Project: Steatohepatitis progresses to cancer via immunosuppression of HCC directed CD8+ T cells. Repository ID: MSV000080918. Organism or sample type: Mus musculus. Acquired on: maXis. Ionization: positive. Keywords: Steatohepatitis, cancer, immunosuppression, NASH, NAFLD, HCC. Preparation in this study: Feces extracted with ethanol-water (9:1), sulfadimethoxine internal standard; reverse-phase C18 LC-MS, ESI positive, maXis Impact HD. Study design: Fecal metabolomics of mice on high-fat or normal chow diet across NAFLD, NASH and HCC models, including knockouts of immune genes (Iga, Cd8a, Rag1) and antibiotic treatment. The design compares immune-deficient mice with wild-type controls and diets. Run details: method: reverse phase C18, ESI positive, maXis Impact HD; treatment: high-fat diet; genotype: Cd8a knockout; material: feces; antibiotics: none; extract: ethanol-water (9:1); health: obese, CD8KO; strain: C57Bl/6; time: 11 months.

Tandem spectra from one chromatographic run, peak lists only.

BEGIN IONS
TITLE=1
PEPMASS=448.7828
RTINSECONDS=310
447.2406 999
446.2569 122
437.7775 274
437.2743 325
435.2524 157
429.2340 216
428.2759 228
419.2593 292
411.2266 170
410.2549 127
391.2815 249
373.2730 550
356.2757 159
355.2623 553
215.1827 147
165.1310 129
161.1306 180
159.1165 228
END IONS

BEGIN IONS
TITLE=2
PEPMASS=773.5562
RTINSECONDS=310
773.5529 100
465.2545 67
391.2847 189
374.2751 98
373.2763 410
356.2653 98
355.2672 443
348.2613 139
347.2588 514
337.2507 87
330.2525 120
329.2496 999
255.2134 212
193.1238 131
180.1021 71
175.1517 52
161.1339 90
159.1192 64
END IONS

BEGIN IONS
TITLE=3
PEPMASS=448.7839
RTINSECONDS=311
447.2468 999
446.2888 217
437.7797 235
437.2762 838
429.2288 464
419.2715 259
413.3042 206
411.2206 206
409.2598 250
401.2487 212
391.2969 206
389.2608 212
374.2750 217
373.2822 464
356.2686 303
355.2669 726
187.1489 217
159.1151 400
END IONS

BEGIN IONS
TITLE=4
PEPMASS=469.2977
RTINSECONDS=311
466.2599 374
465.2537 999
448.2428 198
447.2403 865
437.7824 304
437.2766 743
429.2375 385
428.2733 173
419.7630 212
419.2668 450
411.2211 268
410.7593 234
410.2574 223
401.2567 278
373.2777 235
356.2696 195
355.2633 568
337.2511 150
END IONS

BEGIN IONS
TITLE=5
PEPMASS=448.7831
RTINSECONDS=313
447.2408 943
446.2813 244
437.7822 334
437.2801 790
429.2825 383
429.2411 480
428.2743 279
419.2673 355
411.2233 331
410.2542 271
401.2483 362
392.2491 271
374.2738 327
373.2735 289
356.2646 390
355.2636 999
337.2576 251
201.1642 258
END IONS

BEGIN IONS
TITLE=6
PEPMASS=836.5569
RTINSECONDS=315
836.5527 141
632.9151 157
632.4163 230
465.2528 135
447.2440 116
432.2830 221
431.2786 999
429.2624 157
426.3274 106
425.2922 196
424.3053 98
407.2809 123
389.2706 499
374.2769 109
373.2747 492
371.2603 149
355.2653 432
353.2509 182
END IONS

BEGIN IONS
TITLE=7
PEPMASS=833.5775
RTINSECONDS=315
632.9100 112
632.4151 207
465.2518 122
431.2820 275
429.2650 110
426.3209 151
425.2901 386
424.3083 105
407.2805 116
390.2729 272
389.2714 999
374.2832 87
373.2745 290
372.2682 77
371.2592 276
355.2684 257
354.2542 188
353.2475 363
END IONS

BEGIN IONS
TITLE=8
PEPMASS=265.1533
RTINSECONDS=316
263.1531 236
251.0788 203
250.1323 357
248.8339 236
245.8533 261
242.1374 193
241.1306 618
233.1322 647
232.1262 459
224.1264 999
223.1200 695
217.0887 217
214.1137 193
206.1152 261
183.0864 357
155.0544 183
151.0728 222
107.0860 299
END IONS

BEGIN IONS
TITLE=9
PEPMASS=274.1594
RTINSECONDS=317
274.1618 242
272.1593 999
263.1477 396
251.1477 238
250.1298 440
245.1466 361
242.7674 216
242.1336 189
241.1403 304
233.1308 568
224.1221 453
223.1041 379
215.1162 286
214.1044 176
184.2063 995
142.1603 678
99.0840 176
91.0527 189
END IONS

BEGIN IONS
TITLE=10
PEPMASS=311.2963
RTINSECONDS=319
311.2942 999
291.1950 202
285.2827 152
265.2524 537
263.2003 144
261.1453 210
252.1395 136
251.1294 148
247.2495 291
233.1303 190
175.1537 257
165.1634 190
149.1371 148
133.1035 206
97.1015 206
93.0721 190
83.0838 183
82.0733 202
END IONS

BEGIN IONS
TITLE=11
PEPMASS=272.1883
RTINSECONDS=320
260.1479 439
256.1772 390
255.1676 999
255.1449 597
241.1365 560
235.1056 439
233.1303 743
224.1250 816
215.1236 719
214.1195 402
210.1302 402
196.1427 378
195.1388 597
193.1116 536
184.0914 378
178.0897 548
113.9634 609
81.0743 390
END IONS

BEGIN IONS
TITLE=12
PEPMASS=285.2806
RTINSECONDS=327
285.2813 458
283.1529 197
276.2684 192
275.2608 276
272.1562 492
260.1467 423
257.2559 468
254.1510 271
241.1302 472
233.1311 610
232.1288 999
224.1329 615
223.1214 699
215.1246 418
207.1008 187
205.1062 305
193.1102 187
163.1512 217
END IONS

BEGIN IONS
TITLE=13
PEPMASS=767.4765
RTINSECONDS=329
409.2944 123
391.2839 58
389.2674 38
374.2811 112
373.2762 376
371.2578 40
356.2693 96
355.2652 277
353.2469 55
337.2560 41
280.2386 140
279.2331 999
161.1333 33
147.1175 33
END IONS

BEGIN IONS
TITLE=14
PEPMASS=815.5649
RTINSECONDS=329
410.3000 146
409.2968 560
407.2802 137
406.2707 50
405.2659 97
391.2880 147
389.2725 148
374.2786 269
373.2751 999
371.2602 154
356.2677 222
355.2648 851
353.2492 130
337.2537 97
335.2400 41
199.1505 39
173.1350 43
159.1181 58
END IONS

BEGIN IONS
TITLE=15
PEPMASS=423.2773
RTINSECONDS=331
406.2673 158
405.2650 999
389.2710 196
387.2554 249
373.2760 172
371.2631 247
355.2690 141
353.2519 181
341.2476 500
293.1931 114
249.1875 106
217.1288 97
195.1366 123
187.1513 123
180.1056 181
167.1084 121
145.1021 302
130.0662 358
END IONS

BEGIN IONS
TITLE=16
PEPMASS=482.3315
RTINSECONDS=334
482.3257 942
480.3142 730
465.3176 233
464.3200 957
463.3143 230
462.3059 481
447.3200 134
446.3126 554
428.2974 273
376.2188 167
371.2095 186
353.2021 792
337.2547 153
336.1942 194
335.1924 999
265.1892 128
92.0525 338
75.0251 463
END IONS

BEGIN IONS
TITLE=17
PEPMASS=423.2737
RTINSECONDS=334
423.2704 516
421.2543 379
407.2792 177
405.2654 999
389.2701 343
371.2616 346
355.2632 328
354.2535 195
353.2478 761
351.2274 191
341.2458 458
246.1507 191
195.1431 170
193.1151 180
149.0943 188
135.1184 242
133.1056 166
130.0657 299
END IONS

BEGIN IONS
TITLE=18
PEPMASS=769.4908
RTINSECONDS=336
409.2953 59
407.2866 64
391.2841 48
389.2671 48
374.2766 66
373.2755 307
371.2605 66
359.1830 116
356.2701 61
355.2633 159
281.2346 39
280.2368 173
279.2338 999
279.1911 39
209.1539 48
161.1346 31
151.1508 33
137.1313 32
END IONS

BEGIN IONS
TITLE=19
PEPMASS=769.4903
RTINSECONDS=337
769.4884 38
767.4637 42
410.2959 38
407.2884 45
391.2858 43
374.2770 96
373.2748 384
371.2663 59
359.1886 93
356.2661 88
355.2634 225
353.2476 48
337.2564 50
280.2385 172
280.2102 54
279.2335 999
137.1348 79
135.1178 42
END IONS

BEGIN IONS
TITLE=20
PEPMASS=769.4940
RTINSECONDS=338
767.3774 69
429.2686 77
391.2859 90
389.2597 115
374.2811 389
373.2763 623
359.1855 160
356.2688 116
355.2643 429
346.2758 58
338.2581 89
280.2384 231
279.2345 999
247.1807 69
213.1686 95
211.1569 60
137.1315 73
81.0703 69
END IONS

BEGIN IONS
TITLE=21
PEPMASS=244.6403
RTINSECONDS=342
242.1360 999
241.1252 180
233.1330 597
225.8125 119
224.1338 543
215.1217 142
201.1640 107
197.1232 107
196.0983 111
177.0911 122
177.0449 107
161.0641 145
161.0400 119
160.1201 157
157.0989 111
155.0852 126
130.0746 103
121.1003 111
END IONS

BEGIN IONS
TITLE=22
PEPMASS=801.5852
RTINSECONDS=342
799.5885 72
783.5724 57
409.2875 67
407.2904 49
393.2216 54
392.2956 55
391.2851 126
391.2084 59
390.2777 69
389.2739 149
374.2764 232
373.2745 850
371.2660 48
357.2829 150
356.2723 414
355.2650 999
245.1556 42
195.1404 52
END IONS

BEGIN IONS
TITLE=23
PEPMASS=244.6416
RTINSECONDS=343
242.1336 570
241.1296 197
233.1308 999
232.1241 144
229.0841 96
225.1635 96
224.1286 108
208.1070 160
201.1467 116
173.1346 88
172.1318 152
164.0775 136
149.0621 120
146.1121 96
124.0909 100
119.0848 104
98.0979 108
81.0658 108
END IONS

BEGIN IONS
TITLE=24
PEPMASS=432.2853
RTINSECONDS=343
432.2850 999
430.3118 471
430.2713 202
416.3192 136
416.2860 136
415.3265 432
414.3118 435
413.3104 787
412.2704 312
395.2981 259
370.2523 143
347.2557 179
287.1980 163
285.1860 163
215.1788 153
161.1349 259
131.0861 153
105.0706 173
END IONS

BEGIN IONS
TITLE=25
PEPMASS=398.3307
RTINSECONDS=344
398.3267 999
396.2502 67
396.1499 57
381.3103 75
365.1162 61
354.2101 70
329.2547 76
303.1901 61
264.1697 57
252.0994 54
161.1314 65
149.1337 78
149.1028 100
147.1239 105
137.1329 69
137.0988 75
121.0671 70
95.0820 91
END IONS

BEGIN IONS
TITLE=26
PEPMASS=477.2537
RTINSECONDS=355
477.2541 83
467.2708 47
451.2610 42
450.2609 177
449.2592 999
432.2565 68
431.2493 345
428.2995 32
414.2389 44
413.2359 198
411.2497 33
395.2275 79
337.2555 31
213.1646 38
END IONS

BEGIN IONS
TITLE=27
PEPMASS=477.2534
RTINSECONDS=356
477.2499 175
475.3160 55
451.2618 57
450.2662 234
449.2574 999
432.2531 72
431.2467 245
428.2938 123
413.2402 121
337.2556 62
335.1940 60
319.2486 66
295.2422 57
209.1352 78
199.1510 111
171.1187 60
149.0974 72
133.1046 48
END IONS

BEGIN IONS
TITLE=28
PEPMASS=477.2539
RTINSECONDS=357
477.2548 159
475.2571 48
467.2741 60
450.2611 349
449.2588 999
432.2525 68
431.2517 245
428.2968 113
413.2407 141
337.2521 86
227.1848 63
227.1425 71
213.1671 134
209.1318 90
199.1516 59
178.1214 60
149.0991 88
92.0525 59
END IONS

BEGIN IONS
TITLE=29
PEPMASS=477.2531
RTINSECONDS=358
477.2500 54
475.2711 75
474.3106 39
465.2517 39
451.2637 46
450.2638 180
449.2586 999
432.2496 39
431.2412 182
428.3046 135
413.2382 70
395.2292 65
319.2374 60
295.2428 36
213.1644 56
209.1405 36
159.1180 36
123.1168 41
END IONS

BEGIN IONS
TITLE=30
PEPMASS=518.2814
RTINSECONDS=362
515.3087 207
513.2771 154
504.3440 109
496.2704 327
495.2617 935
493.2415 166
467.2674 412
465.2601 314
450.2648 299
449.2614 999
447.2432 194
433.2568 130
432.2511 275
431.2507 515
414.2384 245
413.2400 540
395.2282 132
177.0913 109
END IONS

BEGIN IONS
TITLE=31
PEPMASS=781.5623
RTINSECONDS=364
392.3274 62
392.2895 157
391.2859 624
390.2708 61
389.2701 211
376.3055 54
375.2917 298
374.2805 95
373.2751 427
358.2827 146
357.2809 999
356.2692 75
355.2643 301
327.2726 57
263.2050 54
215.1810 55
184.0745 67
161.1340 89
END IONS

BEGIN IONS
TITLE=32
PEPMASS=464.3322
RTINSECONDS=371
462.2576 284
461.2411 224
448.3341 329
446.3309 568
444.3306 210
431.3171 336
430.3140 407
429.3186 280
428.3154 999
327.2664 287
243.2051 193
215.1833 238
189.1672 210
155.0850 186
145.1055 203
135.1179 207
107.0896 238
75.0273 298
END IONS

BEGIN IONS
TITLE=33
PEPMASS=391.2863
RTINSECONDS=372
389.2708 339
374.2763 198
373.2726 758
371.2585 355
356.2765 165
355.2630 999
353.2508 813
337.2584 143
336.2368 157
326.2666 179
325.2531 205
215.1817 219
193.1244 205
175.1452 141
173.1343 157
159.1175 379
147.1210 188
119.0889 167
END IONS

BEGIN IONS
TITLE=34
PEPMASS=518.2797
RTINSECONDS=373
516.3415 52
515.3616 53
515.2931 53
513.2678 51
497.2742 98
496.2693 208
495.2636 999
495.2028 72
490.2977 52
477.2514 56
467.2679 422
450.2641 63
449.2589 380
432.2531 88
431.2454 437
414.2417 64
413.2360 396
395.2314 118
END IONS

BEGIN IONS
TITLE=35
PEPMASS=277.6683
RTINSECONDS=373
271.1219 139
266.1587 311
257.1513 166
257.1164 166
248.1495 243
246.1553 113
237.1447 867
234.1378 216
225.1348 999
217.0829 113
197.1051 122
180.1017 84
170.0798 141
170.0107 82
147.1183 88
144.0574 118
135.1167 145
93.0687 101
END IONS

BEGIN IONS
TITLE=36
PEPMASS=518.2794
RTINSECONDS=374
518.2859 83
516.3036 98
515.2946 80
513.2721 100
501.3710 59
497.2763 78
496.2664 199
495.2632 999
468.2665 181
467.2676 370
450.2707 120
449.2589 548
432.2499 65
431.2505 604
414.2388 82
413.2381 401
395.2312 140
187.1435 82
END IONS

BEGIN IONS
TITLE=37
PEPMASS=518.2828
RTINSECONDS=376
516.3762 116
515.3400 179
496.2849 167
495.2656 999
493.2434 328
467.2757 426
465.2573 367
450.2617 157
449.2584 559
447.2403 212
432.2537 163
431.2460 591
429.2310 171
414.2495 145
413.2376 746
395.2313 167
262.2598 126
132.1032 544
END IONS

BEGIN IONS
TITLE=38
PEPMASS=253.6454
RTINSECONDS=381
250.0869 208
241.1216 250
237.2172 243
232.1212 999
231.0326 201
230.9219 201
229.0722 194
224.1255 819
223.1185 326
220.1333 194
215.1191 354
169.0159 250
150.1252 222
150.0609 194
143.0538 222
130.0806 194
130.0460 222
126.8838 257
END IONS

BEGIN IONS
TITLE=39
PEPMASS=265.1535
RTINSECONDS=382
263.2520 234
256.9407 228
254.1431 759
247.1367 228
244.1224 253
241.1382 266
236.1475 291
233.1279 506
233.0761 303
224.1273 999
216.1374 291
205.0914 278
204.1123 253
161.1322 247
134.9963 209
133.0709 215
107.0848 285
86.0570 234
END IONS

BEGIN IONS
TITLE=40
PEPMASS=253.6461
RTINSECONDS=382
250.1350 275
245.0685 213
242.1411 438
241.1230 842
234.8639 191
233.1375 275
232.1260 606
228.2888 202
224.1250 999
223.1272 612
215.1265 438
210.1931 196
201.1101 185
197.1122 196
161.0842 196
157.0188 241
139.0977 196
133.1025 236
END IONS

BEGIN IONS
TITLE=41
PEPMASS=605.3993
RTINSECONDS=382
605.3994 999
603.3735 139
448.2474 151
447.2419 599
445.2322 251
429.2320 188
411.2329 214
410.7593 330
410.2596 459
409.7536 269
409.2523 219
402.2589 139
401.7594 262
401.2559 767
392.2522 179
355.2661 266
309.2620 229
215.1831 116
END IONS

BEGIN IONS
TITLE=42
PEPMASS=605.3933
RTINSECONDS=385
605.3909 999
603.3795 273
465.2464 215
448.2437 270
447.2424 365
445.2257 266
429.2338 423
427.2138 303
418.2595 284
411.2241 295
410.2617 514
409.2549 200
401.7575 204
401.2515 270
392.2481 430
371.2469 197
355.2613 405
145.0999 237
END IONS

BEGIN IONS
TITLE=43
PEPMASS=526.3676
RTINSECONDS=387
526.3676 42
385.3534 115
367.3365 201
283.2445 64
175.1506 35
173.1341 33
161.1334 64
159.1189 34
147.1199 40
143.0292 42
142.0271 999
135.1171 35
END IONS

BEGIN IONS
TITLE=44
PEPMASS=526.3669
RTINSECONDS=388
526.3642 41
386.3502 39
385.3482 163
368.3398 32
367.3371 181
283.2469 44
255.2127 30
215.1817 30
149.1357 32
147.1186 62
142.0273 999
109.0998 35
END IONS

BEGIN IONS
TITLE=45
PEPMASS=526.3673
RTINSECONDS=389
526.3678 45
386.3574 51
385.3470 203
368.3438 39
367.3386 126
175.1507 41
161.1333 36
147.1181 44
143.0292 33
142.0276 999
135.1186 47
END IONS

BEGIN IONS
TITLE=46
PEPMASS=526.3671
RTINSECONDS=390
386.3541 64
385.3504 182
368.3452 53
367.3371 111
283.2458 46
175.1501 49
161.1360 32
159.1218 42
145.1011 30
142.0278 999
135.1201 37
133.1048 31
END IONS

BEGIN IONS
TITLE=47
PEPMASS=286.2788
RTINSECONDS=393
286.2767 142
276.1577 69
275.2576 166
268.2670 999
267.1463 76
266.1428 88
264.2088 71
257.2512 276
254.0958 76
249.1844 88
238.2592 78
235.1390 73
180.0849 86
178.0574 76
161.1293 78
159.1353 71
123.1211 82
120.0413 95
END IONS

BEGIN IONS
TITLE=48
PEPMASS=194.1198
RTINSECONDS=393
194.1229 999
192.1271 66
167.0708 69
157.0741 54
149.1328 84
135.1129 33
135.0429 69
93.0708 111
89.0602 75
END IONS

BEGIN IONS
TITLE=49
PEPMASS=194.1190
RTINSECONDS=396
194.1218 999
192.1309 141
173.1051 120
158.0385 94
153.9459 133
135.0422 244
131.0034 111
127.1506 167
120.0740 150
116.9658 103
113.1162 81
83.0846 81
END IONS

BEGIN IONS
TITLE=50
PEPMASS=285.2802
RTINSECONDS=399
270.2801 393
269.2774 106
268.2647 999
268.2351 124
266.2583 159
264.1258 117
251.1648 106
245.1485 124
239.1240 113
239.0877 117
223.1160 106
214.1222 103
201.9390 103
184.9526 131
117.9973 106
100.0757 113
95.0820 149
81.0679 142
END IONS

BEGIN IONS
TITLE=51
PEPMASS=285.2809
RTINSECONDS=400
283.1685 216
282.1554 164
276.2720 169
276.1189 197
275.2591 342
270.2871 676
268.2669 999
257.2494 427
256.1319 150
255.3073 131
254.1528 202
248.2409 174
240.2714 300
238.2341 155
223.1305 150
199.2392 131
149.1398 178
93.0719 131
END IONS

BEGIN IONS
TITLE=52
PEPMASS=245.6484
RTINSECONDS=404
235.1407 161
234.1420 999
232.2824 179
225.1349 640
207.1194 305
196.0908 148
185.0520 161
161.0695 161
152.1988 193
146.1109 139
133.1028 125
120.0917 148
112.0315 166
109.1009 345
107.0819 188
93.0698 331
83.0802 143
81.0693 125
END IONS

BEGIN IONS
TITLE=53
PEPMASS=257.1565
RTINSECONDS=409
255.1547 178
246.1513 661
243.1481 377
242.1378 126
237.1457 187
235.1451 134
234.1415 900
233.1363 165
225.1342 999
216.1286 320
203.0611 153
197.1022 178
185.1030 144
184.0941 229
170.0765 122
147.1213 133
109.0988 136
81.0698 184
END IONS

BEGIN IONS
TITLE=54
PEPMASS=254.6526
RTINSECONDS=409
246.1515 244
237.1422 127
234.1401 952
233.1308 227
225.1343 999
216.1294 82
204.1182 101
198.1038 127
197.1038 120
197.0506 99
191.1039 97
177.0897 101
171.0877 84
164.0788 96
149.1293 97
107.0845 103
95.0861 97
93.0707 159
END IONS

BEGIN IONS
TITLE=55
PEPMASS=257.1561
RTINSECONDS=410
255.1578 312
246.1489 469
243.1438 204
237.1427 218
234.1398 999
233.1342 302
225.1343 951
216.1309 173
178.0938 139
177.0855 141
171.0862 134
170.0811 296
133.1010 166
119.0864 100
109.1054 115
107.0850 110
95.0858 115
93.0719 108
END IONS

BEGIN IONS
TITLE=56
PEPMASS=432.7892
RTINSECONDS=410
431.2498 559
422.2806 73
421.7866 279
421.2794 839
414.2389 102
413.7765 59
413.2753 152
413.2393 426
412.7767 344
412.2753 868
403.7723 134
403.2680 242
396.2279 99
395.2288 135
394.7710 70
358.2810 147
357.2807 999
275.2039 61
END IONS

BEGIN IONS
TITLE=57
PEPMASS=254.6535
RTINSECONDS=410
249.0909 108
246.1509 212
245.1411 102
243.1437 228
242.1405 92
234.1414 999
233.1322 159
225.1336 500
216.1279 106
203.0612 145
193.1026 96
184.0986 163
178.0946 128
177.0862 116
161.1339 104
144.0664 106
95.0858 120
81.0714 116
END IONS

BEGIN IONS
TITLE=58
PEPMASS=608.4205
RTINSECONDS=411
608.4219 999
599.9204 94
599.4125 86
590.4130 28
467.2720 131
450.2609 54
449.2593 223
447.2448 64
432.2528 60
431.2477 220
414.2417 28
413.2400 205
412.2715 34
395.2307 80
358.2840 134
357.2811 620
275.2043 46
175.1509 32
END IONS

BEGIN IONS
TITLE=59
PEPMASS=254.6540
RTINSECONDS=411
246.1489 105
243.1429 138
234.1395 999
233.1306 138
225.1975 75
225.1352 849
216.1271 284
213.1205 132
207.0574 75
199.0678 123
198.1182 138
197.1021 77
178.0943 148
171.0915 96
170.0820 257
145.1043 104
93.0702 194
81.0698 92
END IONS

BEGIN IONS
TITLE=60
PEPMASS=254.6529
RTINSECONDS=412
246.1515 107
243.1429 190
237.1461 188
234.1415 800
225.1356 999
224.1251 116
216.1331 343
207.1172 155
197.1062 151
191.0794 107
184.0920 153
178.0906 118
163.0691 101
148.0706 118
132.0878 105
109.1013 109
107.0896 155
93.0687 107
END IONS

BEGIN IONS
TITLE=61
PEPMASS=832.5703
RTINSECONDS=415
442.2826 35
441.2829 216
440.2790 999
438.1957 30
437.1914 124
422.2710 51
300.2641 145
299.2603 729
268.2664 38
END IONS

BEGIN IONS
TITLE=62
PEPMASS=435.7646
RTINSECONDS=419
435.7632 132
433.3406 78
433.2558 49
431.2447 74
426.7622 46
422.2828 100
417.3060 59
416.3315 105
412.7545 53
358.2881 61
357.2831 61
300.2742 46
299.2593 999
299.2021 48
268.2667 146
216.0695 77
169.1001 44
163.1488 59
END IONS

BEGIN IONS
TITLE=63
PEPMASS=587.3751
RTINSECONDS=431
587.3700 999
585.4073 91
585.3501 149
553.5029 55
543.4125 68
538.6921 65
530.0419 94
505.2050 55
485.2872 57
369.2911 66
365.2643 76
340.2331 55
318.3134 75
313.2809 66
299.1414 78
268.2166 55
123.1150 54
85.0282 105
END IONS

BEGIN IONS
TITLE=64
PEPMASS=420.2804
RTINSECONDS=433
420.2855 999
400.3314 483
383.3336 246
375.2162 173
357.2823 242
323.1432 193
313.2577 262
312.2545 193
285.2447 415
265.2004 197
210.0875 222
179.0360 173
175.1504 161
145.1064 141
134.0268 250
121.1025 230
106.0480 157
95.0839 149
END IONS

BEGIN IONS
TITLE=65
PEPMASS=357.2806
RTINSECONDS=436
355.2650 999
341.2939 397
337.1923 410
300.1335 410
297.2602 448
296.1169 448
275.2068 474
264.2716 435
227.1808 410
223.1710 423
221.0666 397
177.1657 756
153.0069 474
149.1322 653
135.1167 500
133.1017 704
120.0993 435
97.1061 577
END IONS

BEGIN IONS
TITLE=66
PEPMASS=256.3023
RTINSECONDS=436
256.3015 999
241.0973 58
237.2236 35
225.1150 82
213.1871 26
212.0967 36
193.0388 43
175.0366 21
164.1165 43
153.1260 40
149.1325 56
149.0229 31
139.0858 44
121.0969 41
117.0944 41
93.0539 36
78.0358 72
END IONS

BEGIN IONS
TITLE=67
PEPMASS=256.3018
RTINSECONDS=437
256.3034 999
254.1447 64
243.1451 51
237.2194 57
229.0789 40
228.9874 40
221.2320 42
219.2018 74
197.1001 47
181.1004 51
178.0680 67
172.9519 42
161.0099 45
155.1122 40
147.1150 44
123.1198 40
111.1131 40
95.0493 51
END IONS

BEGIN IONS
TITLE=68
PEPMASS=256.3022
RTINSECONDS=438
256.3013 999
253.1437 40
244.2050 39
244.1091 53
243.8531 39
238.2294 50
234.1368 43
221.2176 55
199.1719 37
195.1502 42
167.0158 36
115.0789 37
97.1001 46
95.0858 37
93.0667 49
85.1001 69
83.0823 42
81.0704 36
END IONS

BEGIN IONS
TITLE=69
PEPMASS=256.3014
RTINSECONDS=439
256.3002 999
254.1240 31
238.2355 56
229.1434 53
227.1019 59
223.0457 32
219.2134 104
214.0367 44
203.0048 32
184.9954 44
178.1714 35
173.1299 43
166.9775 35
149.1260 32
125.0932 31
121.0972 40
111.0816 53
93.0539 35
END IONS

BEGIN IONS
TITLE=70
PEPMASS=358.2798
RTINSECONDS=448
358.2789 179
342.2527 109
341.2525 999
320.2961 68
290.7793 74
265.1450 66
215.1808 105
193.1673 74
163.1506 72
161.1390 84
147.1112 74
138.0945 88
137.0992 86
131.0011 68
111.1136 95
109.1041 88
106.0522 86
81.0708 173
END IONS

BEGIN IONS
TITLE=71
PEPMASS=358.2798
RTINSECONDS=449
358.2791 275
356.3287 110
342.2539 257
341.8774 87
341.2546 999
339.2899 94
339.1664 94
281.2307 99
263.2387 92
201.1504 94
167.1085 89
147.0798 84
139.9293 122
137.1350 135
137.0950 117
135.1185 94
121.1021 145
107.0870 84
END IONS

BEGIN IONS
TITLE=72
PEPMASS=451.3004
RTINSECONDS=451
451.3036 42
437.2838 37
436.2848 241
393.2419 49
314.2788 112
313.2760 999
282.2807 120
216.0636 39
179.0500 120
162.0252 52
123.1194 43
END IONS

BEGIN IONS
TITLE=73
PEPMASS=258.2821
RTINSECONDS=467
258.2795 999
255.2037 66
254.2813 118
252.1262 66
250.1603 76
231.0933 66
217.0046 118
216.2702 105
216.1412 82
213.0973 141
192.9595 148
184.9867 92
172.9520 69
167.0224 62
166.9843 95
149.0957 99
136.9328 171
131.0032 89
END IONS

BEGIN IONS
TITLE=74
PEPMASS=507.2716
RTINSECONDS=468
507.2709 999
505.3601 61
504.3335 77
471.3548 49
471.2913 40
339.2949 93
313.2765 297
263.1639 44
195.0081 161
184.0738 40
182.0991 42
173.1012 50
135.1172 46
116.0719 42
95.0848 45
93.0695 39
86.0982 40
79.0559 42
END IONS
